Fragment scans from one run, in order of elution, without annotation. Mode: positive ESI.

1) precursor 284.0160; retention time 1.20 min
238.011 / 1.00
256.021 / 0.22
284.014 / 0.12
266.006 / 0.09

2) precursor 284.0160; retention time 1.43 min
238.011 / 1.00
256.022 / 0.18
284.013 / 0.13
266.006 / 0.06

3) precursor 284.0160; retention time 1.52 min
238.011 / 1.00
256.022 / 0.17
284.012 / 0.10
266.006 / 0.08

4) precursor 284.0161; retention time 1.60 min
238.011 / 1.00
256.021 / 0.22
284.014 / 0.12
266.006 / 0.07

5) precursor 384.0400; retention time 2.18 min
365.020 / 1.00
367.016 / 0.52
321.008 / 0.17
339.021 / 0.10
279.037 / 0.10
277.988 / 0.10
303.020 / 0.09
347.010 / 0.07

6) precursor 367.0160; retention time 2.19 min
365.020 / 1.00
321.008 / 0.22
277.988 / 0.21
367.015 / 0.19
279.037 / 0.18
303.019 / 0.14
339.021 / 0.10
347.009 / 0.07
261.027 / 0.06

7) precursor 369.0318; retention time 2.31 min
367.036 / 1.00
349.025 / 0.47
323.024 / 0.11
369.032 / 0.10
321.027 / 0.08
341.037 / 0.06
289.059 / 0.05
263.042 / 0.04
303.036 / 0.04

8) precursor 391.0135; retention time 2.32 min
391.014 / 1.00
368.039 / 0.15
149.023 / 0.13
350.028 / 0.05
322.033 / 0.01
248.838 / 0.01
290.060 / 0.01
132.930 / 0.01
281.049 / 0.01
359.933 / 0.01
167.034 / 0.01
155.154 / 0.01

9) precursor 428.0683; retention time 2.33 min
367.036 / 1.00
349.025 / 0.51
369.032 / 0.19

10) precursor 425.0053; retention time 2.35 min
353.020 / 1.00
307.037 / 0.18
335.009 / 0.17

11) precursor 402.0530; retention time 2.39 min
383.031 / 1.00
365.020 / 0.33
385.026 / 0.21

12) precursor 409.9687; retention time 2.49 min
319.973 / 1.00
305.004 / 0.63
286.993 / 0.41
363.962 / 0.23
271.969 / 0.16
316.967 / 0.15
274.993 / 0.11
381.973 / 0.09
289.981 / 0.09
317.976 / 0.08
303.995 / 0.07
335.986 / 0.05
280.980 / 0.05
259.016 / 0.05

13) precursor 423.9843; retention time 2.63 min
289.009 / 1.00
333.989 / 0.78
307.019 / 0.16
321.000 / 0.13
293.003 / 0.07
300.000 / 0.05
395.988 / 0.05
301.008 / 0.05

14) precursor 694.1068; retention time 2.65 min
694.107 / 1.00
371.055 / 0.97
400.968 / 0.77
168.009 / 0.75
309.018 / 0.65
327.028 / 0.30
353.046 / 0.19
241.083 / 0.16
227.970 / 0.14
317.136 / 0.14
593.055 / 0.13
243.099 / 0.08
531.022 / 0.08

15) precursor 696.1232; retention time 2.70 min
696.123 / 1.00
311.034 / 0.84
168.009 / 0.77
400.968 / 0.71
373.071 / 0.63
434.024 / 0.21
243.099 / 0.16
595.075 / 0.16
319.152 / 0.14
355.061 / 0.12
533.039 / 0.10

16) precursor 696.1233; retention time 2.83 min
311.034 / 1.00
696.122 / 0.74
400.968 / 0.71
168.009 / 0.67
373.071 / 0.30
434.024 / 0.26
533.040 / 0.22
319.152 / 0.17
243.099 / 0.17
595.073 / 0.10
315.028 / 0.10
355.060 / 0.07
256.106 / 0.04

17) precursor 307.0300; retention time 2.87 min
238.011 / 1.00
307.032 / 0.34
284.015 / 0.24
256.022 / 0.20
266.006 / 0.17
198.034 / 0.10
279.038 / 0.08
283.962 / 0.05
180.023 / 0.04

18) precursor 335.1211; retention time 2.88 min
266.006 / 1.00
294.001 / 0.16
247.996 / 0.14
238.011 / 0.09
222.016 / 0.05
312.011 / 0.05

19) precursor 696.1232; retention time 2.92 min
311.034 / 1.00
696.123 / 0.98
400.969 / 0.73
168.009 / 0.60
373.070 / 0.38
434.022 / 0.30
243.100 / 0.24
319.151 / 0.18
533.037 / 0.15
595.071 / 0.08
355.061 / 0.05
399.963 / 0.05
416.058 / 0.04
315.031 / 0.04

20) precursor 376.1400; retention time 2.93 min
335.116 / 1.00
291.090 / 0.56
353.128 / 0.42
273.080 / 0.28
317.105 / 0.28
299.094 / 0.07
120.081 / 0.07

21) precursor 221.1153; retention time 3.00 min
221.115 / 1.00
90.977 / 0.23
165.091 / 0.15
193.122 / 0.14
137.060 / 0.05

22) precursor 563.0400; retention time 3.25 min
240.992 / 1.00
238.995 / 0.69
323.052 / 0.15
239.998 / 0.14
219.059 / 0.11
325.048 / 0.08
236.998 / 0.06
279.062 / 0.06
178.032 / 0.05

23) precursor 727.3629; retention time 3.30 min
727.364 / 1.00
236.998 / 0.42
584.306 / 0.11
471.222 / 0.10
517.229 / 0.09
370.158 / 0.09
630.311 / 0.09
238.996 / 0.03
710.337 / 0.03
352.150 / 0.02
86.096 / 0.02
324.154 / 0.02
183.149 / 0.02
301.153 / 0.02

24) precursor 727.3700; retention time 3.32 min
236.998 / 1.00
727.367 / 0.23
238.995 / 0.13
238.001 / 0.10

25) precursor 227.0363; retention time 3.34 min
227.036 / 1.00
121.048 / 0.60
181.031 / 0.40
120.044 / 0.28
179.035 / 0.06
209.046 / 0.05
180.027 / 0.05
88.986 / 0.03
123.052 / 0.03
106.996 / 0.03

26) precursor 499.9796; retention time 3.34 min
412.000 / 1.00
146.060 / 0.65
178.032 / 0.49
179.040 / 0.49
351.996 / 0.31
379.020 / 0.09
368.957 / 0.09
274.993 / 0.09
350.988 / 0.08
120.044 / 0.07
499.979 / 0.07
293.002 / 0.06
455.989 / 0.05
378.012 / 0.05

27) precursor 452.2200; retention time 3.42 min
211.095 / 1.00
452.217 / 0.98
210.088 / 0.82
212.103 / 0.56
164.082 / 0.24
165.090 / 0.20
236.999 / 0.13
181.101 / 0.05
166.098 / 0.05
388.192 / 0.04

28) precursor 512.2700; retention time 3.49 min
197.079 / 1.00
512.276 / 0.71
268.129 / 0.18
377.082 / 0.14
204.113 / 0.13
250.119 / 0.10
249.110 / 0.10
151.074 / 0.09
266.113 / 0.08
210.087 / 0.05
234.088 / 0.05
267.121 / 0.04
222.124 / 0.04

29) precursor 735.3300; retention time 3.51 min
245.154 / 1.00
143.085 / 0.72
227.143 / 0.46
209.133 / 0.22
356.153 / 0.20
380.188 / 0.09
243.137 / 0.05

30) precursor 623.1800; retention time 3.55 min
347.050 / 1.00
347.127 / 0.36
246.002 / 0.35
299.125 / 0.34
153.052 / 0.05

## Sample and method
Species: Pseudomonas
Mass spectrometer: Q Exactive
Fraction: 1
Study: Fractions Pseudomonas
